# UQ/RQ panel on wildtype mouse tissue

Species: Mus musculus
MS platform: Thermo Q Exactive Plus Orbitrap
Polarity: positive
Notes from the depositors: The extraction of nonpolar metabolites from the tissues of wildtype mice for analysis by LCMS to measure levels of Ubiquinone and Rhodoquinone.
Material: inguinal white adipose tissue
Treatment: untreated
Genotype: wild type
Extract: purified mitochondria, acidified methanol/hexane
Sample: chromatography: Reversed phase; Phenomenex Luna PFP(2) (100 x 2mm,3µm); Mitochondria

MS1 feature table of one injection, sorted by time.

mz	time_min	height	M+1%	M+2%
946.724	9.48	1.9e4	59	-
837.586	9.48	1.8e4	-	-
838.606	9.48	1.7e4	-	-
879.757	9.48	1.7e4	-	-
855.621	9.48	1.6e4	-	-
819.593	9.48	1.6e4	67	-
965.706	9.48	1.5e4	-	-
969.730	9.48	1.4e4	-	-
786.594	9.48	1.3e4	-	-
971.741	9.48	1.3e4	-	-
648.474	9.49	1.6e4	-	-
693.474	9.49	1.3e4	-	-
934.714	9.49	1.9e4	-	-
629.493	9.49	1.3e4	-	-
732.557	9.49	2.2e4	-	-
929.690	9.49	1.5e4	-	-
832.633	9.49	1.4e4	-	-
738.539	9.49	1.4e4	-	-
926.713	9.49	1.4e4	-	-
905.625	9.50	2.1e4	-	-
753.506	9.50	1.7e4	-	-
677.486	9.50	1.7e4	-	-
796.547	9.50	1.7e4	-	-
638.619	9.50	2.8e4	-	-
611.623	9.50	1.9e4	-	-
788.605	9.50	1.9e4	-	-
949.664	9.50	1.4e4	-	-
613.620	9.51	1.8e4	-	-
775.578	9.51	1.6e4	-	-
753.518	9.51	1.6e4	56	-
710.506	9.51	1.6e4	-	-
747.534	9.51	1.5e4	-	-
687.436	9.51	1.5e4	-	-
813.609	9.51	1.3e4	-	-
811.562	9.51	1.6e4	-	-
870.715	9.52	3.5e4	-	-
924.750	9.52	3.0e4	72	-
661.499	9.52	2.0e4	-	-
747.554	9.52	1.6e4	-	-
793.591	9.52	1.6e4	-	-
